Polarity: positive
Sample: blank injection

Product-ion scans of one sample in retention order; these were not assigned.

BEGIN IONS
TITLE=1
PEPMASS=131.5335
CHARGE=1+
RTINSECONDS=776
116.972 7
115.964 31
111.020 4
106.015 3
100.014 3
97.010 55
88.004 100
86.060 3
78.999 4
END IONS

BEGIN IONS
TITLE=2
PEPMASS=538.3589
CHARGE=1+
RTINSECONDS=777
503.322 16
485.311 60
461.275 100
356.070 3
355.071 2
300.308 3
283.282 10
282.276 8
281.295 3
165.021 3
104.107 3
91.057 3
END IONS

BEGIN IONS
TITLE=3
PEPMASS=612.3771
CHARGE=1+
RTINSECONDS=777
612.371 18
594.338 10
559.331 13
517.283 100
248.991 5
232.997 4
230.981 5
214.986 5
93.037 3
91.057 3
END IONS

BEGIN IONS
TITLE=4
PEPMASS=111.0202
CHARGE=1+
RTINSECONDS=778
97.010 64
88.004 100
END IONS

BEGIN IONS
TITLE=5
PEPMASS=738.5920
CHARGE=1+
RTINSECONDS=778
703.557 21
549.335 2
485.276 3
474.291 3
469.285 17
467.268 12
451.273 73
447.343 2
285.063 2
267.052 6
248.991 42
239.023 4
238.003 2
232.997 65
230.980 26
229.001 3
218.981 2
217.002 3
214.986 100
198.991 18
184.074 2
END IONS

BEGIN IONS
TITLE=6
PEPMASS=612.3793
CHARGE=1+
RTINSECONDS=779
612.370 17
594.340 5
559.332 11
517.284 100
248.991 8
232.997 5
230.981 6
214.986 8
93.037 3
91.058 4
END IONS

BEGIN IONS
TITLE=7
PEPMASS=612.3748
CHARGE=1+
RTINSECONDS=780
612.372 19
594.340 6
559.333 13
517.284 100
248.991 8
232.996 3
230.981 5
214.985 8
93.037 3
91.057 4
END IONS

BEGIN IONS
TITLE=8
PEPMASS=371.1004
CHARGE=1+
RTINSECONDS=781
355.071 44
336.298 12
303.020 13
299.061 13
285.010 73
276.982 9
274.984 15
272.966 4
268.978 23
234.955 3
232.957 3
216.946 10
214.946 16
198.935 6
196.935 9
167.056 3
154.078 51
95.049 4
91.057 100
81.070 2
END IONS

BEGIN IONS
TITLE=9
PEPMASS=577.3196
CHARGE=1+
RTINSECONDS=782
577.319 100
524.280 9
517.283 19
508.248 9
444.445 2
388.773 2
314.829 2
269.978 3
268.979 2
248.992 2
141.912 1
87.044 2
86.022 1
END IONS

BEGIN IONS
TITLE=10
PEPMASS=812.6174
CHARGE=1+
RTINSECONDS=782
777.574 2
759.564 83
527.270 6
509.258 7
507.246 12
290.983 3
289.004 11
278.999 2
274.989 30
272.973 33
270.995 17
268.979 44
256.979 28
254.963 100
184.073 10
END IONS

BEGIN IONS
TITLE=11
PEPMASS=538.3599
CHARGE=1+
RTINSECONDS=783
503.322 15
485.312 61
461.275 100
356.073 4
355.070 2
300.309 6
299.306 4
284.032 2
283.282 24
282.276 22
281.294 7
91.057 5
END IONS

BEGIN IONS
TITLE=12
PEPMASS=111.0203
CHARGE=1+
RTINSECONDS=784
97.010 65
88.004 100
END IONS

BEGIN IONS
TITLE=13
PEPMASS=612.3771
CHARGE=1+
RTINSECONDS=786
612.369 11
594.341 7
559.331 11
517.284 100
248.992 7
232.997 3
230.981 5
214.987 6
93.037 3
91.057 3
END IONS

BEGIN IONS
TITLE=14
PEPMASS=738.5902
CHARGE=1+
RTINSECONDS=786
703.555 17
485.277 5
469.285 11
467.270 11
451.273 63
271.047 2
267.053 5
253.038 4
250.971 2
248.991 42
239.022 5
234.977 2
232.997 63
230.981 33
217.001 5
214.986 100
198.991 19
END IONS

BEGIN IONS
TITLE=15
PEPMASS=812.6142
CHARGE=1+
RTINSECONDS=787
777.573 5
759.564 71
527.270 3
509.259 7
507.242 11
447.346 2
290.984 2
289.005 12
278.998 2
274.989 27
272.973 35
270.995 14
268.978 52
256.979 28
254.963 100
184.073 5
END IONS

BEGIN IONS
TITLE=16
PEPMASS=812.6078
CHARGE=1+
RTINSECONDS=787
777.580 2
759.564 57
527.271 3
507.245 12
290.982 2
289.004 9
274.989 28
272.973 34
270.995 13
268.978 48
256.979 27
254.963 100
184.074 9
91.928 2
END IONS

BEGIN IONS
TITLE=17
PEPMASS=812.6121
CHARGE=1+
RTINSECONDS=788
759.563 30
527.275 2
507.243 5
289.006 10
274.989 27
272.974 27
270.995 20
268.978 47
256.979 23
254.963 100
END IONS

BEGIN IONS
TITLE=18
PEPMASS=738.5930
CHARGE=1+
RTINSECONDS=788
703.556 18
503.341 2
485.278 3
469.283 12
467.269 10
451.273 56
449.257 3
447.345 2
267.052 6
248.991 31
239.022 3
234.976 3
232.997 62
232.974 2
230.981 32
217.003 5
214.986 100
198.991 17
END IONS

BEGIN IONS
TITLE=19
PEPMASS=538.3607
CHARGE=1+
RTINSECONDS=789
503.321 13
485.312 56
461.275 100
356.071 17
355.071 8
300.309 2
300.061 5
299.304 3
299.061 4
286.010 8
285.010 8
284.029 3
283.282 15
282.276 13
281.295 3
269.978 3
268.978 2
226.044 3
225.043 4
224.064 4
223.064 5
91.057 15
END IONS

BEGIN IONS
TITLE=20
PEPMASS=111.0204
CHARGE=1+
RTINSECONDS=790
106.015 4
97.010 58
91.928 3
88.004 100
END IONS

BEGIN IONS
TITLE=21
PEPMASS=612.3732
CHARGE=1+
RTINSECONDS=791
612.371 11
594.335 5
559.332 13
517.283 100
248.992 8
232.996 4
230.981 8
214.986 8
93.037 4
91.057 3
END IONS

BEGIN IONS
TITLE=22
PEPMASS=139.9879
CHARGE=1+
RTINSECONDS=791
126.010 7
116.972 100
98.961 7
86.917 7
END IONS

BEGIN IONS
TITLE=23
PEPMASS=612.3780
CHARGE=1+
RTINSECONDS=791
612.372 14
594.342 5
559.331 12
517.283 100
248.991 7
232.996 3
230.981 5
214.986 5
93.037 3
91.057 3
END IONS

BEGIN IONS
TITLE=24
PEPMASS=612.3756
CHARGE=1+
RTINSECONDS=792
612.370 14
594.338 7
559.330 12
517.283 100
248.991 8
232.996 7
230.981 7
214.986 7
93.037 3
91.057 3
END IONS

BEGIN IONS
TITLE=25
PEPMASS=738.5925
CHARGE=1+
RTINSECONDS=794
703.555 21
485.278 4
474.289 2
469.282 15
467.268 11
451.273 73
447.344 4
267.053 7
248.991 36
239.022 6
234.976 2
232.997 54
232.960 3
230.981 30
217.001 4
216.966 2
214.986 100
198.991 18
END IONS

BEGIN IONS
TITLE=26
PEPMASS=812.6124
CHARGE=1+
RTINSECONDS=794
759.563 46
527.270 5
507.245 6
290.984 2
289.004 9
278.999 2
274.989 25
272.973 28
270.994 17
269.007 2
268.978 49
256.979 29
254.963 100
END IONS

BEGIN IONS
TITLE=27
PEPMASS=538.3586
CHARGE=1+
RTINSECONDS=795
503.322 16
485.311 51
461.275 100
300.309 8
299.305 6
283.282 34
282.276 27
281.297 9
END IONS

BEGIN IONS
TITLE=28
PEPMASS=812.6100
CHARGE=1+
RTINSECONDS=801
759.565 95
527.265 3
523.016 2
518.835 3
507.310 3
507.245 19
473.863 3
419.001 2
333.035 3
289.005 9
274.989 31
272.974 26
270.995 17
268.979 54
260.838 2
256.980 16
254.963 100
203.989 2
161.903 2
78.994 2
END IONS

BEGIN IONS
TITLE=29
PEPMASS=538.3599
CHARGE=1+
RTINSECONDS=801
513.425 3
503.321 15
485.311 62
461.275 100
408.841 3
355.197 3
300.308 4
294.952 3
283.282 33
282.275 21
281.295 9
91.925 3
END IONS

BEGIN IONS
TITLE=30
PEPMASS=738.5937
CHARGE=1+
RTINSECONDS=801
703.555 15
676.922 3
469.285 13
467.267 5
451.273 62
449.255 4
400.230 3
267.054 4
248.991 55
234.978 4
232.997 62
230.981 41
225.193 2
217.002 4
214.986 100
205.003 3
198.991 17
172.823 2
168.072 2
91.926 3
END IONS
